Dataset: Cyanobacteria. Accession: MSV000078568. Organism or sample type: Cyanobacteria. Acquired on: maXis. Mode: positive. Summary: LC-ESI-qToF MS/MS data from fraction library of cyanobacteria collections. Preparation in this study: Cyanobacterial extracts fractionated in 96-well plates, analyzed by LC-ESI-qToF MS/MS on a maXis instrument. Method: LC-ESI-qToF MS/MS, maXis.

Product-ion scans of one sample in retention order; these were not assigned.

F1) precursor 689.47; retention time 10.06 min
159.97(260)|226.95(352)|227.97(247)|252.88(279)|302.06(201)|311.23(178)|352.90(192)|363.26(201)
371.16(192)|388.85(238)|391.28(169)|414.29(201)|481.74(242)|488.91(178)|560.46(215)|578.14(178)
621.42(192)|621.52(192)|624.15(192)|660.47(210)|670.62(215)|675.81(178)|685.39(238)|686.45(370)
686.93(201)|687.51(183)|689.43(183)|689.51(9999)

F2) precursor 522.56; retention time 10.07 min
132.10(826)|175.24(646)|184.89(808)|237.22(629)|238.90(646)|269.86(826)|270.32(664)|289.07(646)
294.95(862)|300.16(682)|377.17(682)|388.84(754)|401.71(646)|413.27(1849)|427.28(700)|456.84(826)
480.89(700)|481.45(682)|488.31(718)|488.34(682)|497.25(826)|509.52(664)|510.15(934)|519.23(736)
519.82(718)|522.24(664)|522.59(9999)|522.91(646)

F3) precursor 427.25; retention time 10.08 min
90.97(437)|107.96(677)|109.10(513)|158.96(458)|171.89(524)|176.56(393)|220.94(393)|226.95(1802)
274.85(382)|288.92(393)|315.15(437)|316.16(404)|337.25(502)|360.05(611)|364.29(568)|380.81(568)
385.24(491)|396.22(469)|402.25(480)|419.23(535)|424.50(622)|425.27(731)|425.32(382)|425.50(491)
427.19(491)|427.28(9999)|427.35(579)|427.41(622)

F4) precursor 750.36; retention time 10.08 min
160.05(313)|189.02(319)|227.97(330)|301.14(384)|413.27(2636)|414.27(1291)|693.35(864)|694.34(373)
709.38(9999)|710.38(3161)|711.38(3484)|712.38(1410)

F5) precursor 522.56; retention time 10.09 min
158.95(964)|158.97(763)|184.90(782)|201.12(637)|203.91(745)|223.06(836)|227.28(709)|231.11(654)
252.88(691)|270.31(818)|274.11(654)|285.30(763)|287.12(673)|301.15(637)|320.86(709)|333.13(709)
359.16(782)|389.88(1036)|390.86(654)|408.75(709)|413.27(1472)|425.29(691)|428.28(1182)|451.38(1073)
508.49(673)|519.83(927)|522.32(836)|522.60(9999)

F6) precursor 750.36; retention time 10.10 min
226.95(599)|271.15(428)|276.93(471)|310.89(471)|361.33(385)|378.18(436)|413.27(4816)|414.27(1044)
415.34(419)|426.73(402)|431.92(393)|471.51(419)|497.29(393)|521.23(385)|601.55(385)|655.32(479)
661.56(385)|693.35(624)|695.34(701)|696.35(530)|700.24(445)|709.38(9999)|710.38(6450)|711.38(5815)
712.38(2019)|713.39(676)|750.42(847)|750.50(590)

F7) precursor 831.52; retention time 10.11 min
166.92(419)|184.08(321)|191.92(363)|226.95(558)|243.95(300)|254.25(356)|291.20(370)|362.94(565)
365.46(446)|393.07(370)|396.90(335)|413.27(956)|424.49(314)|426.27(321)|426.79(328)|427.28(9999)
428.29(3530)|429.24(1542)|429.28(607)|430.24(551)|430.92(398)|431.24(342)|437.28(356)|439.27(579)
443.25(698)|444.26(719)|474.19(321)|692.83(328)

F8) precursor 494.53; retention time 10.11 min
128.28(1339)|161.97(1016)|188.23(1039)|195.13(1108)|226.95(3003)|226.99(1085)|234.89(1178)|255.23(1155)
270.31(1316)|288.93(1432)|348.46(901)|357.45(1063)|362.93(993)|397.61(1316)|413.26(1709)|413.32(1039)
414.26(1616)|415.27(1016)|426.82(1247)|427.13(947)|427.28(4157)|428.19(878)|428.29(901)|433.90(924)
450.84(947)|492.56(947)|494.56(9999)|494.78(1016)

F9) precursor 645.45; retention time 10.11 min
162.14(262)|177.10(206)|191.11(252)|226.95(288)|232.74(252)|232.88(252)|259.71(226)|288.92(226)
306.21(201)|349.23(237)|372.17(221)|428.21(237)|450.72(242)|464.24(211)|472.82(201)|480.58(252)
507.79(211)|511.95(201)|534.30(206)|562.74(237)|576.32(216)|605.30(221)|614.43(221)|615.77(206)
642.60(242)|643.49(406)|645.41(329)|645.49(9999)

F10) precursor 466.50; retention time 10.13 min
137.10(453)|139.09(397)|172.02(340)|214.25(368)|215.10(359)|226.95(387)|240.28(359)|242.29(397)
247.97(387)|255.58(434)|284.81(378)|308.25(453)|324.15(330)|329.24(378)|331.09(359)|397.24(500)
414.47(406)|415.89(444)|425.26(349)|427.08(349)|427.28(6440)|428.28(1625)|466.32(2700)|466.42(359)
466.53(9999)|466.65(340)|466.83(548)

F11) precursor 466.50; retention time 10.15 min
131.41(503)|168.00(576)|197.83(539)|213.14(551)|220.97(503)|222.57(659)|225.79(684)|226.96(503)
261.06(515)|264.93(564)|307.87(815)|335.46(779)|341.29(600)|362.93(635)|389.74(587)|399.21(528)
400.81(551)|427.23(551)|427.28(9999)|428.29(4423)|429.29(576)|445.32(576)|463.77(576)|466.31(1187)
466.32(576)|466.54(8559)|466.60(515)|466.82(971)

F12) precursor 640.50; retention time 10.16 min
126.71(3999)|133.09(3913)|155.17(4174)|225.17(3740)|226.96(3391)|235.13(9999)|236.13(3130)|254.89(3391)
278.18(4433)|302.22(3391)|302.98(3564)|333.21(4433)|371.17(3303)|371.23(3825)|386.21(3130)|413.27(5478)
427.29(3303)|467.38(3479)|507.81(3391)|512.82(3479)|535.62(3303)|576.38(3740)|578.83(3652)|580.06(3740)
623.51(7738)|640.45(3740)|640.54(5478)|640.61(3652)

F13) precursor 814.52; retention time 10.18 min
301.14(314)|413.27(9999)|414.27(2081)|415.27(326)|427.28(8334)|428.29(1682)|429.29(311)

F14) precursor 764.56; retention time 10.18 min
158.97(1627)|184.07(1133)|221.11(786)|226.95(658)|228.96(933)|285.24(786)|288.93(987)|354.82(768)
360.31(749)|361.18(731)|362.92(658)|377.10(713)|413.12(841)|418.39(713)|425.91(676)|427.28(9999)
427.34(713)|428.29(3803)|430.28(841)|468.32(768)|497.35(804)|511.29(676)|585.91(841)|636.60(695)
694.41(676)|760.66(676)|762.44(841)|762.52(731)

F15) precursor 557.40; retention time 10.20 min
117.95(531)|143.72(446)|147.12(507)|158.96(627)|178.20(471)|194.10(724)|197.08(543)|302.22(519)
347.18(458)|352.90(519)|355.11(1568)|369.82(422)|417.48(495)|425.13(507)|427.29(627)|444.18(1025)
444.75(495)|493.12(482)|519.24(446)|533.34(471)|533.96(434)|546.27(458)|553.90(712)|554.37(603)
554.87(639)|555.33(543)|557.27(434)|557.44(9999)

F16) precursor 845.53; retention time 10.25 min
200.95(863)|226.95(1279)|244.21(759)|315.16(744)|316.00(714)|316.87(729)|337.28(759)|372.17(699)
413.28(744)|427.28(9999)|428.29(2336)|429.28(937)|430.93(744)|439.28(4702)|440.28(2573)|441.16(729)
441.30(8676)|441.36(1086)|442.30(2976)|442.88(714)|443.25(2276)|443.30(952)|444.26(952)|524.83(729)
547.46(908)|777.57(997)|842.53(774)|845.58(1175)

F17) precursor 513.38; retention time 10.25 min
193.20(359)|215.78(404)|220.42(368)|226.95(680)|246.81(395)|257.22(432)|264.29(340)|271.12(359)
284.30(395)|306.90(579)|308.84(368)|348.74(404)|365.24(395)|374.87(395)|413.26(1039)|414.27(340)
430.44(386)|442.87(395)|447.71(340)|466.25(359)|467.37(349)|495.47(423)|510.85(450)|511.30(928)
511.39(377)|511.80(505)|513.29(340)|513.41(9999)

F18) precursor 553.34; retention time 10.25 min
200.95(2580)|226.96(1936)|228.97(3171)|234.88(2043)|239.91(2527)|258.19(2151)|294.94(2043)|413.26(2097)
427.30(2312)|428.28(2688)|429.03(2043)|439.29(2151)|441.28(2258)|447.28(3010)|449.17(1990)|473.22(1936)
477.70(2688)|493.34(2043)|512.29(2312)|518.35(2956)|534.47(2204)|536.48(1451)|550.64(2903)|550.71(4731)
551.32(3764)|551.37(7470)|551.60(1612)|553.38(9999)

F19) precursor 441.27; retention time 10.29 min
144.55(315)|158.96(340)|226.95(307)|238.91(340)|296.25(315)|303.74(315)|306.81(415)|306.89(340)
307.52(390)|315.16(597)|315.19(506)|316.16(373)|327.80(307)|354.59(390)|368.64(307)|371.18(854)
384.38(356)|399.21(356)|406.99(332)|414.19(323)|418.76(332)|436.17(332)|438.29(323)|438.77(365)
439.28(3972)|441.02(398)|441.21(473)|441.30(9999)

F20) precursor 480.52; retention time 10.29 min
167.11(948)|188.06(766)|201.68(907)|243.29(746)|271.39(826)|296.16(1008)|315.16(1451)|340.23(746)
343.22(1048)|361.25(846)|411.13(988)|413.27(2218)|414.26(524)|423.33(665)|425.25(927)|433.80(826)
439.28(1673)|440.28(746)|441.29(4658)|441.35(806)|442.30(1149)|443.30(907)|459.32(867)|464.45(746)
477.32(726)|480.55(9999)

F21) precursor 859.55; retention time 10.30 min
189.02(838)|216.93(838)|226.95(1210)|237.17(950)|296.90(969)|320.87(1360)|355.86(801)|388.83(912)
388.90(1043)|398.90(912)|406.15(819)|423.05(1006)|427.28(893)|428.29(875)|439.28(2680)|439.33(893)
441.30(9999)|442.31(3166)|443.25(1787)|443.31(893)|445.27(856)|453.41(893)|455.26(1378)|457.27(2531)
459.27(1229)|467.75(856)|660.79(1006)|797.58(838)

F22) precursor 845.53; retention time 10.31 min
315.15(659)|427.28(9999)|427.37(387)|428.29(4047)|429.24(327)|429.29(609)|439.28(2137)|440.29(837)
441.30(9862)|442.30(2873)|443.26(937)|443.31(1005)|444.26(623)|445.27(314)|457.27(418)|578.84(323)
842.54(341)

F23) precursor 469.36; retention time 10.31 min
151.19(261)|184.89(272)|189.02(250)|210.02(202)|244.17(266)|245.69(218)|282.06(218)|286.78(218)
287.12(218)|314.89(218)|355.14(282)|386.95(224)|402.74(213)|427.28(4553)|427.84(256)|428.29(1230)
428.39(208)|429.29(474)|466.32(575)|466.53(2369)|466.59(213)|467.19(218)|467.27(325)|467.54(1230)
467.78(341)|469.27(218)|469.32(208)|469.39(9999)

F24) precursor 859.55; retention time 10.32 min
81.85(529)|119.94(423)|158.96(423)|162.01(461)|171.00(577)|177.53(538)|226.96(1317)|242.93(548)
266.26(452)|277.84(490)|315.16(740)|326.88(461)|329.18(510)|353.45(413)|389.84(519)|427.28(1240)
439.28(1163)|439.61(510)|440.28(1520)|441.30(9999)|442.30(3711)|443.26(1374)|451.03(433)|457.27(702)
458.28(596)|466.52(442)|645.27(461)|727.14(433)

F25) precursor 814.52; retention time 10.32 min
85.86(966)|226.95(909)|261.34(947)|277.08(966)|295.90(985)|306.89(928)|315.15(1496)|320.85(1080)
327.82(890)|336.92(1042)|336.95(852)|339.30(1193)|353.27(909)|367.89(1174)|396.88(985)|413.27(9999)
414.27(1988)|427.29(8808)|429.29(909)|441.30(1136)|442.31(833)|444.27(833)|591.49(2480)|592.50(1193)
643.53(1307)|658.23(966)|814.57(966)|814.60(1231)

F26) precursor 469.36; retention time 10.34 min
132.98(445)|135.08(424)|196.20(402)|274.99(392)|281.16(551)|312.56(392)|332.84(381)|347.86(561)
352.19(646)|365.76(434)|415.36(381)|426.16(519)|427.28(5478)|428.21(381)|428.29(2267)|429.29(625)
438.19(424)|466.24(402)|466.31(911)|466.34(858)|466.54(4882)|466.82(752)|467.29(392)|467.49(402)
467.54(2649)|467.76(402)|467.82(424)|469.39(9999)

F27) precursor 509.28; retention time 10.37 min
104.89(918)|155.07(1089)|161.02(940)|211.02(983)|219.11(940)|226.95(1452)|240.13(940)|249.19(1261)
256.27(1111)|270.31(961)|303.21(1218)|306.15(1004)|369.28(1025)|428.29(1731)|439.16(1132)|439.28(1346)
441.30(8056)|442.30(3205)|443.31(1111)|491.43(1025)|493.55(1581)|495.31(1089)|506.56(918)|506.83(983)
509.32(9999)|509.55(1282)|509.57(1794)|509.58(940)

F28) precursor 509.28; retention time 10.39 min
140.09(685)|158.97(657)|171.01(727)|224.04(755)|226.95(1763)|228.23(545)|228.95(755)|303.90(545)
306.89(545)|315.15(685)|333.17(615)|389.90(685)|396.82(629)|402.58(587)|415.78(518)|419.15(615)
420.81(518)|428.29(503)|439.16(601)|439.27(1007)|441.30(9999)|442.30(3008)|443.31(518)|459.32(587)
483.16(518)|507.26(587)|507.31(755)|509.31(1203)

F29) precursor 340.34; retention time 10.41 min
51.10(452)|130.12(500)|152.23(417)|164.07(428)|189.78(559)|200.45(500)|221.63(417)|235.78(631)
240.23(679)|241.17(536)|286.64(583)|321.31(488)|336.30(488)|338.35(1440)|340.19(547)|340.22(500)
340.36(9999)|340.46(428)

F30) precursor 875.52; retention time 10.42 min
158.96(1144)|184.88(397)|200.95(388)|226.95(1427)|252.88(416)|299.16(378)|316.97(482)|430.92(699)
439.30(454)|440.28(520)|441.30(435)|446.91(435)|456.26(463)|457.27(9999)|457.36(359)|458.27(3894)
459.26(1937)|459.48(369)|460.28(558)|466.53(454)|498.90(406)|545.37(388)|606.44(369)|639.23(416)
668.86(359)|701.50(435)|744.77(406)|762.63(425)

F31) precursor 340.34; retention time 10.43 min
111.12(289)|114.78(297)|117.47(470)|123.11(404)|126.10(380)|130.12(437)|145.64(297)|160.14(338)
228.53(462)|237.74(289)|240.24(404)|240.27(313)|247.92(330)|276.06(371)|300.44(429)|303.30(363)
318.86(371)|338.19(413)|338.35(1345)|340.19(470)|340.26(256)|340.30(289)|340.36(9999)|340.46(413)

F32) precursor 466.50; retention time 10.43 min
127.15(897)|129.99(860)|139.04(654)|158.95(804)|167.03(654)|198.96(785)|225.01(822)|243.29(841)
249.04(748)|259.94(841)|261.05(654)|275.16(748)|280.92(972)|295.13(1028)|304.30(804)|330.13(691)
353.79(710)|389.14(691)|400.21(822)|413.27(841)|427.28(2690)|428.29(972)|429.30(673)|460.18(691)
466.19(748)|466.32(1999)|466.53(9999)|466.83(748)

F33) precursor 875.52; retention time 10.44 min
90.98(322)|147.33(322)|158.96(336)|184.88(329)|203.78(351)|226.95(950)|290.33(468)|320.87(402)
329.19(314)|332.83(344)|336.93(344)|347.28(344)|360.16(307)|362.92(468)|369.81(373)|412.34(373)
430.92(709)|441.30(468)|454.96(358)|457.27(9999)|458.27(3493)|458.95(322)|459.27(1045)|460.28(563)
512.87(380)|604.87(322)|872.62(344)

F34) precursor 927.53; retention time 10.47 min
189.01(300)|226.96(450)|288.95(300)|441.30(9999)|442.30(2907)|443.31(649)|505.44(336)|508.58(565)
509.29(1579)|510.59(318)|653.52(300)|859.62(721)|860.60(522)|923.00(589)|925.62(450)

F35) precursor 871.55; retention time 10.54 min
158.96(339)|188.65(389)|226.95(593)|362.94(525)|424.27(322)|441.30(1891)|452.65(344)|453.17(305)
453.30(1450)|454.30(593)|455.31(711)|457.27(9999)|458.28(1788)|459.25(339)|459.28(564)|566.90(395)

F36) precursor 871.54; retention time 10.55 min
226.95(588)|441.30(1836)|442.30(621)|453.30(1367)|454.30(425)|455.31(1073)|456.31(610)|457.27(9999)
458.27(1465)|459.27(648)|867.62(310)|869.59(332)

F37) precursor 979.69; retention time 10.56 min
136.74(861)|148.00(803)|158.52(920)|173.14(861)|178.17(822)|217.19(959)|226.95(1545)|300.87(959)
311.32(1096)|326.30(920)|424.93(842)|430.91(1291)|441.30(9999)|442.30(2622)|443.30(1409)|444.33(822)
556.78(842)|556.86(978)|561.45(5790)|562.44(900)|563.45(1487)|565.37(920)|566.46(920)|566.90(1135)
641.43(920)|734.91(881)|812.73(783)|840.49(1155)

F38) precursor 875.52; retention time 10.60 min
226.95(608)|441.30(1883)|442.30(1037)|443.30(346)|453.30(511)|454.29(823)|455.31(2361)|456.31(793)
457.27(9999)|458.27(2820)|459.27(682)|460.28(579)

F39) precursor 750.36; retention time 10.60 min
177.17(796)|184.89(660)|274.14(615)|333.16(691)|333.29(660)|345.24(705)|390.86(810)|420.21(601)
430.92(931)|441.30(1141)|442.85(660)|497.30(841)|629.54(735)|634.79(721)|638.30(615)|652.08(601)
654.78(601)|655.33(586)|693.35(1321)|695.35(735)|703.57(721)|709.38(9999)|710.39(5976)|711.38(3874)
712.38(2012)|728.77(615)|746.91(601)|747.85(841)

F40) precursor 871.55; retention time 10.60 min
268.80(308)|315.15(488)|388.86(317)|438.50(317)|441.30(4462)|442.30(659)|444.30(327)|453.30(2500)
454.31(521)|455.31(2340)|456.31(478)|456.87(450)|457.27(9999)|458.27(1061)|459.28(336)|566.90(469)

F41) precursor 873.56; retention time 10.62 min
441.30(4616)|442.30(923)|443.31(392)|453.30(2003)|454.30(576)|455.31(2395)|456.32(661)|457.27(9999)
458.27(2218)|459.27(508)

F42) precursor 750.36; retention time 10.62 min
151.15(863)|158.96(586)|193.64(632)|226.95(709)|269.26(601)|270.97(616)|273.07(632)|282.06(709)
313.27(616)|329.12(770)|333.95(616)|353.16(632)|384.28(632)|441.29(724)|443.29(586)|443.88(586)
481.88(724)|493.26(647)|679.48(1048)|694.37(1110)|695.33(970)|709.38(9999)|710.39(6103)|711.38(5239)
712.38(3806)|713.38(893)|746.85(1463)|750.41(847)

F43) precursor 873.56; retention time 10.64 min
226.95(629)|441.21(451)|441.30(9999)|442.30(1936)|443.30(419)|453.30(2314)|454.30(1070)|455.31(7470)
456.32(2066)|457.27(7709)|458.27(1695)|459.27(692)|873.63(543)

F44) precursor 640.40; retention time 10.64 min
71.82(778)|118.35(1444)|143.62(822)|189.09(956)|200.87(1044)|214.16(1133)|219.11(911)|221.12(1111)
226.95(1466)|231.20(933)|240.91(1155)|242.93(1000)|283.26(933)|284.27(1067)|301.71(1155)|331.10(1089)
364.93(978)|371.16(800)|372.18(867)|436.90(800)|441.29(1533)|469.38(867)|522.31(800)|580.85(1044)
637.96(800)|640.24(1267)|640.29(1244)|640.44(9999)

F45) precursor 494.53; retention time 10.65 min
158.97(840)|184.89(727)|226.95(727)|227.77(792)|240.86(662)|270.31(679)|272.80(792)|282.29(792)
288.93(711)|294.94(1034)|315.18(807)|345.15(889)|362.93(2213)|381.80(695)|391.16(792)|427.28(679)
451.78(759)|453.30(904)|453.82(840)|454.33(889)|455.31(3198)|456.31(1114)|484.26(743)|489.82(727)
492.25(727)|492.39(889)|494.57(9999)|494.62(1228)

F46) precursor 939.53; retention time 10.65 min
169.85(867)|197.14(809)|226.95(2178)|252.88(848)|315.16(1059)|335.15(1079)|370.77(828)|381.10(1214)
386.87(809)|427.19(906)|441.30(1656)|442.31(1387)|456.32(906)|510.31(1156)|517.22(1194)|522.60(9999)
522.87(848)|523.60(3139)|523.67(925)|524.83(867)|527.30(963)|532.33(809)|605.81(1021)|658.47(828)
717.36(925)|748.57(886)|770.85(867)|939.59(6088)

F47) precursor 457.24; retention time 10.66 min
129.08(381)|175.02(773)|184.88(392)|217.12(732)|219.10(371)|252.87(412)|289.08(392)|299.88(402)
308.89(392)|315.16(412)|320.85(505)|320.88(392)|323.27(412)|329.18(443)|351.92(381)|375.20(443)
379.30(443)|390.28(505)|419.91(392)|422.79(402)|436.45(361)|438.78(412)|448.30(371)|454.30(371)
454.73(526)|455.19(515)|455.31(9999)|457.27(1918)

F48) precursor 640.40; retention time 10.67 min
158.96(856)|177.09(613)|184.89(587)|185.64(817)|200.95(549)|206.00(575)|226.95(1136)|255.23(562)
282.33(575)|283.26(600)|301.23(677)|318.21(600)|332.09(562)|361.12(536)|363.11(549)|369.19(600)
371.17(626)|380.81(715)|441.30(754)|442.29(549)|505.12(536)|573.40(536)|629.56(613)|637.96(613)
638.13(613)|638.48(907)|638.51(575)|640.44(9999)

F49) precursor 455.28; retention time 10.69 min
138.61(175)|175.02(251)|179.95(124)|226.94(133)|231.33(124)|251.91(124)|252.88(124)|308.99(148)
315.16(233)|321.42(136)|330.17(136)|335.45(139)|354.51(130)|371.17(124)|412.86(124)|413.25(218)
413.40(127)|422.13(145)|432.73(124)|435.46(130)|436.79(175)|447.29(142)|452.50(130)|452.77(130)
453.30(586)|455.20(193)|455.31(9999)|455.44(172)

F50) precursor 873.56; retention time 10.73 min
315.16(316)|438.51(309)|441.30(9120)|442.30(2403)|443.30(395)|453.30(329)|455.32(9999)|456.32(3120)
457.27(947)|457.32(529)

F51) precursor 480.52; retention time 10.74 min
315.16(312)|441.30(9999)|442.30(3132)|480.55(1355)
